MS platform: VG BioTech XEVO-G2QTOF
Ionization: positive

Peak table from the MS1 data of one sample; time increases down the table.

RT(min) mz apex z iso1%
0.80 714.652 3.3e2 - -
0.80 1130.457 9.2e2 1 38
0.80 210.881 7.1e2 - -
0.80 1300.397 6.1e2 - -
0.80 1342.374 3.4e2 - -
0.80 1384.359 4.6e2 1 67
0.80 1468.287 3.8e2 - -
0.80 1050.487 3.8e2 - -
0.80 630.697 3.6e2 - -
0.80 1468.310 6.3e2 - -
0.80 1089.469 5.7e2 1 39
0.80 320.865 4.8e2 - -
0.80 1132.489 4.1e2 - -
0.80 1300.371 7.9e2 1 36
0.80 1090.471 5.2e2 - -
0.80 1298.404 5.0e2 - -
0.80 1258.405 4.7e2 - -
0.80 1006.518 4.5e2 - -
0.80 1134.471 4.4e2 - -
0.80 1046.501 8.7e2 1 60
0.80 1216.421 8.5e2 1 43
0.80 231.990 6.2e2 - -
0.80 882.574 4.4e2 - -
0.81 442.795 7.9e2 - -
0.81 418.951 7.6e2 - -
0.81 231.993 4.6e2 - -
0.81 444.799 3.9e2 - -
0.81 880.593 6.7e2 - -
0.81 293.849 6.5e2 - -
0.81 1214.412 4.3e2 1 73
0.81 1131.447 4.1e2 - -
0.81 1298.381 3.2e2 - -
0.81 963.541 4.4e2 - -
0.81 190.912 4.2e2 - -
0.81 1046.475 4.1e2 - -
0.81 1384.340 5.2e2 - -
0.81 334.992 7.9e2 - -
0.81 253.030 4.5e2 - -
0.82 962.553 4.5e2 - -
0.82 571.761 3.7e2 - -
0.82 586.881 3.2e2 - -
0.82 293.853 3.2e2 - -
0.82 605.764 4.6e2 - -
0.82 376.894 5.0e2 - -
0.82 487.790 4.6e2 - -
0.82 235.908 3.6e2 - -
0.82 662.812 4.9e2 - -
0.82 628.767 3.9e2 - -
0.82 235.911 6.6e2 - -
0.82 685.718 3.9e2 - -
0.82 546.817 3.3e2 - -
0.83 435.846 6.5e2 - -
0.83 231.987 5.8e2 - -
0.83 331.874 5.4e2 - -
0.83 378.901 5.1e2 - -
0.83 853.654 4.2e2 - -
0.83 642.803 3.9e2 - -
0.83 544.811 3.2e2 - -
0.83 252.035 3.2e2 - -
0.83 306.949 4.7e2 - -
0.83 224.991 4.2e2 - -
0.83 130.084 3.9e2 - -
0.83 474.872 3.8e2 - -
0.83 210.970 8.4e2 - -
0.83 449.952 5.0e2 - -
0.83 294.951 5.2e2 - -
0.83 533.905 4.6e2 - -
0.83 635.878 4.5e2 - -
0.83 558.828 3.3e2 - -
0.83 326.960 7.7e2 - -
0.83 494.969 7.2e2 - -
0.83 435.935 4.7e2 - -
0.83 551.920 3.9e2 - -
0.84 158.090 6.3e2 - -
0.84 343.944 5.4e2 - -
0.84 249.910 5.4e2 - -
0.84 701.828 5.3e2 - -
0.84 392.908 4.8e2 - -
0.84 637.970 3.6e2 - -
0.84 367.983 4.2e2 - -
0.84 116.070 3.4e2 - -
0.84 200.911 7.4e2 - -
0.84 508.984 6.9e2 - -
0.84 407.015 5.4e2 - -
0.84 417.924 5.1e2 - -
0.84 207.206 5.0e2 - -
0.84 380.060 4.4e2 - -
0.84 342.106 5.2e2 - -
0.84 383.844 4.0e2 - -
0.84 223.990 4.0e2 - -
0.85 158.093 7.8e2 - -
0.85 156.076 4.6e2 - -
0.85 214.853 4.4e2 - -
0.85 472.883 3.6e2 - -
0.85 116.032 6.3e2 - -
0.85 167.022 6.1e2 - -
0.85 395.917 4.1e2 - -
0.85 162.956 3.7e2 - -
0.85 383.857 3.1e2 - -
0.85 148.079 6.9e2 - -
0.85 116.035 9.3e2 - -
0.85 357.963 8.4e2 - -
0.86 357.967 6.6e2 - -
0.86 249.038 6.5e2 - -
0.86 88.039 4.6e2 - -
0.86 309.057 4.4e2 - -
0.86 472.875 4.1e2 - -
0.87 336.949 8.9e2 - -
0.87 279.051 5.9e2 - -
0.87 176.894 5.5e2 - -
0.87 291.130 4.0e2 - -
0.87 181.068 3.7e2 - -
0.87 203.051 4.6e2 - -
0.87 446.756 3.3e2 - -
0.87 176.103 4.2e2 - -
0.87 220.026 3.1e2 - -
0.88 286.144 3.8e2 - -
0.88 291.130 7.4e2 - -
0.88 185.073 6.0e2 - -
0.88 295.115 4.3e2 - -
0.88 410.986 4.5e2 - -
0.88 132.063 3.6e2 - -
0.88 181.073 3.5e2 - -
0.88 490.175 4.5e2 - -
0.88 259.117 3.7e2 - -
0.89 159.077 8.5e2 - -
0.89 123.076 3.2e2 - -
0.89 395.066 4.1e2 - -
0.89 225.015 8.3e2 - -
0.89 328.123 4.4e2 - -
0.89 131.034 3.1e2 - -
0.89 128.042 3.1e2 - -
0.90 328.132 3.5e2 - -
0.90 185.077 5.6e2 - -
0.90 181.069 4.3e2 - -
0.90 144.047 8.5e2 - -
0.90 322.973 3.9e2 - -
0.90 203.053 3.6e2 - -
0.90 249.035 3.5e2 - -
0.90 298.992 8.8e2 - -
0.90 157.049 3.4e2 - -
0.90 99.045 4.2e2 - -
0.90 243.026 4.0e2 - -
0.91 97.028 9.1e2 - -
0.91 109.029 8.1e2 1 10
0.91 325.110 4.1e2 - -
0.92 265.107 7.2e2 - -
0.92 166.087 3.3e2 - -
0.92 344.114 3.2e2 - -
0.93 160.097 4.8e2 - -
0.93 304.155 3.6e2 - -
0.93 299.120 8.8e2 - -
0.93 205.083 6.6e2 - -
0.93 650.178 6.4e2 - -
0.93 379.131 3.6e2 - -
0.93 640.102 3.2e2 - -
0.93 342.133 9.4e2 - -
0.93 143.082 6.8e2 - -
0.93 819.194 5.8e2 - -
0.93 431.071 5.4e2 - -
0.93 445.039 4.9e2 - -
0.93 650.164 3.8e2 1 47
0.93 228.052 3.6e2 - -
0.94 394.120 5.5e2 - -
0.94 564.216 4.4e2 - -
0.94 312.128 6.3e2 - -
0.94 174.041 4.0e2 - -
0.94 330.110 3.8e2 - -
0.94 781.234 3.7e2 - -
0.94 587.167 3.6e2 - -
0.94 344.110 3.5e2 - -
0.94 149.062 3.3e2 - -
0.94 199.061 6.0e2 - -
0.94 294.039 7.8e2 - -
0.94 417.159 6.3e2 - -
0.94 538.182 4.3e2 - -
0.94 342.140 8.1e2 - -
0.94 587.175 4.9e2 - -
0.95 543.144 5.0e2 - -
0.95 612.215 4.2e2 - -
0.95 490.181 3.9e2 - -
0.95 329.098 4.2e2 - -
0.95 687.029 3.6e2 - -
0.95 783.211 3.4e2 - -
0.95 301.113 8.0e2 - -
0.95 294.044 7.2e2 - -
0.95 263.087 6.0e2 - -
0.95 439.149 5.2e2 - -
0.95 256.084 4.8e2 - -
0.95 636.148 4.5e2 - -
0.95 296.554 3.3e2 - -
0.95 199.065 8.2e2 - -
0.95 246.060 6.8e2 - -
0.95 313.129 7.8e2 - -
0.95 539.139 6.3e2 1 22
0.95 305.134 3.6e2 - -
0.95 275.997 3.6e2 - -
0.95 448.161 3.4e2 - -
0.95 106.050 5.0e2 - -
0.95 204.087 5.0e2 - -
